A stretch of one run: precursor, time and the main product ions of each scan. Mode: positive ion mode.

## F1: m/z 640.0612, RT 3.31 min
strong (>30%): 360.021 361.025
medium (5-30%): 154.048 263.014 326.054 211.043 412.009 287.015 640.059 182.029 191.986 86.048 314.990 116.012 281.051 183.059 219.962 96.029

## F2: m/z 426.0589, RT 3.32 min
strong (>30%): 215.033
medium (5-30%): 86.047 309.033 309.020 310.035 216.045 184.041 371.025 147.005 249.087 345.983 110.011 185.026 174.974 188.012 363.025 197.047 253.989

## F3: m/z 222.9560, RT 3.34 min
strong (>30%): 222.957 208.910 197.032 206.935
medium (5-30%): 194.910 209.909 132.854 176.969 162.882 190.957 116.928 150.945 194.885 196.040 140.998 159.882 165.968 148.996

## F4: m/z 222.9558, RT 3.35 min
strong (>30%): 222.955 206.931
medium (5-30%): 178.028 204.954 190.909 191.901 120.023 178.905 150.958 204.993 211.002 206.886 214.881 218.952 162.940 94.997 150.053 119.021

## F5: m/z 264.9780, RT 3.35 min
strong (>30%): 264.979
medium (5-30%): 221.051 204.948 92.995 120.007 136.999 176.913 204.980 80.901 218.063 236.010 198.960 145.028 153.061 168.951 222.952 153.033 194.924

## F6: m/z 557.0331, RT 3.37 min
strong (>30%): 360.022 295.024
medium (5-30%): 263.014 296.026 170.036 361.018 362.034 554.042 237.006 542.986 120.017 392.022
weak (<5%): 302.002 359.970 288.937 218.033 397.933 531.989

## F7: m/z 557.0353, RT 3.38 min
strong (>30%): 360.023 295.026 263.012
medium (5-30%): 361.022 170.034 296.030
weak (<5%): 195.017 555.504 86.049 392.033 110.006 362.025 511.335 244.028 188.915 372.980 267.958 272.974

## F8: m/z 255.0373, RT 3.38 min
strong (>30%): 195.044
medium (5-30%): 151.071 125.030 139.003 196.041 109.044 107.028 135.010 146.970 149.058 167.037 95.033 180.987 197.020 123.015 111.019 138.030 159.037

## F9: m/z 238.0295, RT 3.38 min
strong (>30%): 178.036 238.032
medium (5-30%): 136.044 148.000 109.005 179.039 94.997
weak (<5%): 109.022 127.994 85.023 162.009 150.006 120.011 195.968 221.085 138.020

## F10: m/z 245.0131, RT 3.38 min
strong (>30%): 86.048
medium (5-30%): 132.036 198.058 181.010 154.004 120.028 170.019 85.018 120.094 179.906 98.007 124.024 166.092 223.974 234.278 86.121 148.826 199.057

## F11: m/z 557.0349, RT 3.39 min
strong (>30%): 360.022 295.024
medium (5-30%): 263.010 361.023 296.024 542.991 392.031
weak (<5%): 98.007 332.984 213.024 359.975 264.018 268.024 217.040 306.860 340.422 557.029 156.833

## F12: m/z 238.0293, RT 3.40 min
strong (>30%): 178.035 238.028
medium (5-30%): 109.007 180.037 136.044 99.968 167.012 136.025 111.966 148.003 179.038 192.022 191.100 137.020 224.009 221.121 177.049

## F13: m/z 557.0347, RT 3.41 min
strong (>30%): 360.020 295.024
medium (5-30%): 361.020 263.016 195.016 170.034 362.027 392.033 315.055 490.460 296.012 240.955 86.045 171.063 430.720 252.023 439.533
weak (<5%): 158.917

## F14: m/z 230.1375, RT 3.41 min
strong (>30%): 230.137
medium (5-30%): 181.009 144.967 86.051 193.060 83.039 120.018 131.965 184.989 132.036 201.009 95.035
weak (<5%): 109.043 113.004

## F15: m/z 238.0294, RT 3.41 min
strong (>30%): 238.032 178.035
medium (5-30%): 148.000 136.041 120.019 137.026 150.045 109.005 137.007 94.015 157.020 135.047 144.961 131.910 149.007

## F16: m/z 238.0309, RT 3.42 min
strong (>30%): 238.030 178.035
medium (5-30%): 179.036 136.044 109.005 94.015 110.008 194.011 108.027 150.049
weak (<5%): 122.009 193.047 83.931 98.929 119.025 120.014 148.000 138.023

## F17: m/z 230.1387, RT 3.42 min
strong (>30%): 230.137
medium (5-30%): 181.007 198.953 172.998 196.960 119.999 212.136 76.885 182.012 180.977

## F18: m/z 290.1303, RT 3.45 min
strong (>30%): 290.133
medium (5-30%): 116.010 110.013 242.142 251.025 117.011 119.935 274.837 148.997 236.977 130.938
weak (<5%): 124.969 223.048 80.901 232.947 137.951 171.965 252.976

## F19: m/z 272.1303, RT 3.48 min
strong (>30%): 254.127 272.132 255.131
medium (5-30%): 120.004 231.008 86.018 162.932 156.984 164.990 260.976 211.047 139.982 105.017 124.060 106.026 252.822 267.798 254.221

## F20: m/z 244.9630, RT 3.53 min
strong (>30%): 244.961 181.009
medium (5-30%): 120.017 235.062 234.023 183.983 127.998 198.105 148.952 217.033 217.950 84.033 196.912 205.995 176.980 181.999 225.018 234.976

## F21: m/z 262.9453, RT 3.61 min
strong (>30%): 262.946
medium (5-30%): 251.840 151.977 140.985 153.949 225.870 168.891 208.958 242.004 157.970 230.008 136.002 182.880 190.912 239.947 247.961 95.035 143.944

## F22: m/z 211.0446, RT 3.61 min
strong (>30%): 211.046
medium (5-30%): 98.007 183.061 86.049 152.994 194.030 138.059 204.951
weak (<5%): 126.988 154.011 192.020 148.868 151.988 114.032 154.000 155.077 164.893 83.002

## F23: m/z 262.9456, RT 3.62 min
strong (>30%): 262.946
medium (5-30%): 145.013 83.992 107.987 185.890 247.886 177.015 209.093 115.010 170.913 213.986 106.995 214.921 205.988 208.955 218.855 220.907 238.869

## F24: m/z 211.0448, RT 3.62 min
strong (>30%): 211.046
medium (5-30%): 98.007 183.056 86.050 152.991 155.962
weak (<5%): 125.915 150.952 82.017 105.982 114.031 153.997 84.919 109.027 129.040 208.949 118.968 155.090

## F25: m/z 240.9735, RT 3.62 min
strong (>30%): 208.962 151.989 152.993
medium (5-30%): 209.964 216.873 164.995 160.985 181.980 154.005 195.100 98.991 209.925 149.972 178.975 214.934
weak (<5%): 225.062 150.988 154.983

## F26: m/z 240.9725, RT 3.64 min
strong (>30%): 208.960
medium (5-30%): 151.986 183.891 123.017 169.930 225.026 144.991 223.035 96.035 110.992 158.966 196.913 209.962

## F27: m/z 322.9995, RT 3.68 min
strong (>30%): 322.999
medium (5-30%): 238.829 239.966 247.010 302.930 150.974 197.031 265.992 293.953 275.961 282.900 257.917 111.994 230.950 251.938 254.807
weak (<5%): 189.903

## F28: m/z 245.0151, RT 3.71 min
strong (>30%): 181.022 120.020 153.998 227.107 221.975 112.940 154.889 113.006 111.023 175.033 191.081 103.001 187.975 159.021 221.051

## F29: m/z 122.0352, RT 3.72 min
strong (>30%): 105.015
medium (5-30%): 122.036 106.018 79.007
weak (<5%): 106.934 92.992 103.001 95.002 77.997

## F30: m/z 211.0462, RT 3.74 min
strong (>30%): 211.046
medium (5-30%): 86.050 98.009 183.062 137.005
weak (<5%): 105.014 169.016 153.996 84.984 86.008 115.036 167.051 155.079 184.029 115.944 187.018 194.996 188.918

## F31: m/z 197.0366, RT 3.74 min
strong (>30%): 197.038
medium (5-30%): 169.049 154.006 100.022 133.901 172.994 115.898 81.025 140.036 98.008 124.052 169.032 103.888 181.078 192.914

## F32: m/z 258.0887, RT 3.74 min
strong (>30%): 132.037 86.049
medium (5-30%): 127.050 133.040 218.913 236.925 197.034 129.036 212.821 255.922 136.864 203.936 181.073 212.108 95.036 146.996 183.911 228.936

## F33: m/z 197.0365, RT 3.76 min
strong (>30%): 197.037
medium (5-30%): 169.052 100.029
weak (<5%): 74.887 124.049 98.011 156.947 130.913 193.976 108.971 139.046 157.970 118.970 84.917 154.080 152.994 103.143

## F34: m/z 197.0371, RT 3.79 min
strong (>30%): 197.037
medium (5-30%): 154.003 100.024 170.053 117.891 133.960 109.038 194.951
weak (<5%): 125.905 141.915 172.868 126.017 98.006 144.900

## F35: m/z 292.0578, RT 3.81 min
strong (>30%): 166.008 120.021
medium (5-30%): 127.053 167.014 285.972 216.980 244.873 194.951 104.005 117.896 148.941 252.898 78.976 129.026 154.941 211.043 214.918 233.035

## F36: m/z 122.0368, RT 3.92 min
strong (>30%): 105.016
medium (5-30%): 122.036 106.019 79.011 103.004
weak (<5%): 87.975 107.024

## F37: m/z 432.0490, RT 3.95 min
strong (>30%): 119.027 135.017
medium (5-30%): 107.032 281.016 128.993 120.029 299.974 415.034 83.001 196.225 232.969 148.011
weak (<5%): 208.893 191.934 214.866 313.714 174.962 252.788

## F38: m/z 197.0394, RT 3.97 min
strong (>30%): 197.040
medium (5-30%): 169.051 98.010 124.057 113.003 124.025 178.919 167.984
weak (<5%): 83.042 174.892 154.001 184.000 171.073 133.906

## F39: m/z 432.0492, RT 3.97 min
strong (>30%): 119.027 135.015
medium (5-30%): 107.025 281.018 91.007 270.936 145.991 279.106 372.929 93.970 415.023 326.905 299.981 110.983 270.899 116.924 305.986 258.031

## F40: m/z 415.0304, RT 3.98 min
strong (>30%): 119.027
medium (5-30%): 120.028 135.017 107.032 312.306 216.934 168.943 161.892 106.998 133.002
weak (<5%): 148.942 160.941 208.964 268.976 384.393 104.014 128.928 395.002

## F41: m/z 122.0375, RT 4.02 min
strong (>30%): 105.017
medium (5-30%): 122.038 106.022
weak (<5%): 79.012 103.002 108.950 94.999

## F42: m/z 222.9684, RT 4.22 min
strong (>30%): 222.966 150.962 194.951 206.946 190.909 155.043 196.049 202.950
medium (5-30%): 98.960 195.029 96.979 182.904 177.871

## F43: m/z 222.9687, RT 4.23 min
strong (>30%): 85.008 145.000 159.893 207.977 83.041 206.944 110.006 121.001 164.973 200.897 222.972 208.930 150.958 212.862

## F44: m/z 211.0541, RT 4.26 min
strong (>30%): 211.054
medium (5-30%): 86.053 114.039 183.069
weak (<5%): 87.047 98.013 131.868 168.002 194.036 202.010 81.982 209.037 85.020 168.941 129.043 138.979 154.004 166.056

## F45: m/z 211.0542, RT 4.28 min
strong (>30%): 211.053
medium (5-30%): 86.053 138.066 183.070 98.010
weak (<5%): 125.938 167.093 114.038 188.997 84.919 169.950 200.834 88.913 159.953 181.862 129.962 148.872

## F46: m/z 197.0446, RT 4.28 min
strong (>30%): 197.043
medium (5-30%): 98.011 135.046 124.055 146.006 154.010 145.001 96.949 174.888 115.948 169.058 136.053 91.009 184.938 173.058
weak (<5%): 125.970 142.837 137.044

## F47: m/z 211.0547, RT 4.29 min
strong (>30%): 211.056
medium (5-30%): 86.052 114.034 154.006 183.070 126.073 166.051 84.901 150.987 181.960 141.029 170.889 87.058 207.946 204.820 145.037
weak (<5%): 176.909 156.089

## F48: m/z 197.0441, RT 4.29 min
strong (>30%): 197.044
medium (5-30%): 98.017 133.909 137.007 170.958 124.054 136.009 145.965 100.030
weak (<5%): 97.940 74.887

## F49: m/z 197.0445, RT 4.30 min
strong (>30%): 197.044
medium (5-30%): 124.055 98.014 174.976 163.016 185.962 150.950 169.060 133.911 99.011 141.076 83.044 154.002 178.000 137.006

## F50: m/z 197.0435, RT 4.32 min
strong (>30%): 197.045
medium (5-30%): 169.058 130.938 154.010 98.009 136.971 169.912 82.020 155.014
weak (<5%): 161.049 80.902

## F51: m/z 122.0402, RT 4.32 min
strong (>30%): 105.020 122.040
medium (5-30%): 106.023
weak (<5%): 105.044 79.016 98.943

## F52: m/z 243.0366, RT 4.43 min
strong (>30%): 243.035
medium (5-30%): 154.010 141.030 119.000 209.102 205.012 218.037 181.020 98.000 172.041 161.835 202.913 195.926 98.013 157.926

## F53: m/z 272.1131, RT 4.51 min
strong (>30%): 90.013
medium (5-30%): 251.036 171.996 99.033 154.016 201.915 161.956 175.050 234.930 163.927 211.052 79.012 84.916 100.029 218.925 119.906 142.024 165.906

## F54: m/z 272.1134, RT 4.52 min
strong (>30%): 90.012
medium (5-30%): 154.862 186.963 250.836 272.113 191.013 233.826 83.047 242.840 154.011 117.020 190.004 211.043 263.036 228.018 183.103 188.985
weak (<5%): 183.186

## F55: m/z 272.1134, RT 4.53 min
strong (>30%): 90.013
medium (5-30%): 157.895 220.861 190.996 98.929 230.927 180.891 83.043 105.027 95.038 164.972 167.839 262.954 169.938 208.969 165.001 231.824 233.028

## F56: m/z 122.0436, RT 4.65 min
strong (>30%): 105.022
medium (5-30%): 122.044 106.026
weak (<5%): 79.016 104.884 118.899

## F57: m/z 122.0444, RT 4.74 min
strong (>30%): 105.024
medium (5-30%): 122.044 106.026 103.008 79.017
weak (<5%): 105.000 97.980 95.005 119.960 104.982

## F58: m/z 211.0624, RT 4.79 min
strong (>30%): 211.061
medium (5-30%): 86.055 138.073 154.013 161.947 114.044 138.098
weak (<5%): 183.084 172.945 91.011 111.071 149.879 127.042 196.820 99.035 150.868

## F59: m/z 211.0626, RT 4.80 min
strong (>30%): 211.063
medium (5-30%): 86.055 114.042 143.938
weak (<5%): 98.019 155.013 166.008 131.865 166.029 86.019 165.096 131.025 194.045 126.071 161.915 166.059 192.927 183.078

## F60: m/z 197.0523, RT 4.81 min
strong (>30%): 197.052
medium (5-30%): 154.011 169.063 98.005
weak (<5%): 192.796 140.846 131.915 113.023 150.960

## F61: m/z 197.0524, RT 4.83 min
strong (>30%): 197.052
medium (5-30%): 169.071 139.990 152.987 141.096 124.062 150.940 100.031 111.980 150.902 98.014 154.008 182.049
weak (<5%): 126.073

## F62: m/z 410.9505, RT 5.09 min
strong (>30%): 410.949
medium (5-30%): 379.411 381.058 344.961
weak (<5%): 251.040 361.852 200.836 238.789 331.109 400.985 342.974 375.016 172.988 299.975 167.994 132.004 224.904 339.018

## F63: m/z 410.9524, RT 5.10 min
strong (>30%): 410.952
weak (<5%): 266.874 200.912 386.072 386.899 213.995 196.941 353.161 160.930 194.908 383.837 215.983 122.047 224.977 228.888 361.850 367.941 220.888

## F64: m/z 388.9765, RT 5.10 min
strong (>30%): 224.962 222.984 298.954
medium (5-30%): 223.982 226.938 208.935 246.908 148.987 296.975 166.994 190.924 226.960 225.971 266.907 272.743 280.949 299.960 283.962

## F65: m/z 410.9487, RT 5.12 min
strong (>30%): 410.949
medium (5-30%): 326.944 242.977 116.022 178.958 246.978 273.868 284.912 313.811 337.147 274.839 278.941 307.047 392.061 407.301 240.748 288.997
weak (<5%): 314.044

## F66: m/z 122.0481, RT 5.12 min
strong (>30%): 105.026
medium (5-30%): 122.046 106.028
weak (<5%): 79.019 104.965 103.018 104.010

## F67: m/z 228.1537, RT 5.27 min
strong (>30%): 228.153
medium (5-30%): 181.043 128.947 146.988 196.942 154.079 187.867 193.090 179.921 181.906 199.961

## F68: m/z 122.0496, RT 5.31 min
strong (>30%): 105.029 122.050
medium (5-30%): 106.032
weak (<5%): 76.979 103.012 97.967 79.019 95.010

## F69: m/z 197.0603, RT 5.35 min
strong (>30%): 197.060
medium (5-30%): 154.019 98.019 158.905 101.902 82.981 131.904 95.009
weak (<5%): 141.088 169.078 182.053 191.938 151.072

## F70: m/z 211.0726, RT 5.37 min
strong (>30%): 211.070
medium (5-30%): 86.059 127.033 185.101 166.066 147.892 148.064
weak (<5%): 78.996 138.078

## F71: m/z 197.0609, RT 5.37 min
strong (>30%): 197.060
medium (5-30%): 100.031 84.900 154.929 171.933 140.901 98.017 168.018 178.048 131.009 123.031 124.944 169.069 174.932 114.032

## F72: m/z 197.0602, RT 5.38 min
strong (>30%): 197.062
medium (5-30%): 169.069 124.070 98.024 95.014 154.021 156.915 141.088

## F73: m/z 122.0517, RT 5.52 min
strong (>30%): 105.030
medium (5-30%): 122.053 106.034
weak (<5%): 103.013 93.993 80.951

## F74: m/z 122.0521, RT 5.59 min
strong (>30%): 105.031
medium (5-30%): 122.052 106.033
weak (<5%): 79.020 103.012 107.034 104.017

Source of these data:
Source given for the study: Homo sapiens
Acquired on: maXis
Run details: extract: SPE, 100% methanol elution; setting: aerobic; medium: tryptic soy broth; material: culture supernatant; strain: Actinomyces cardiffensis F0333; method: C18 reverse phase, positive ESI, maXis Impact HD
Data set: HMP cultures full set
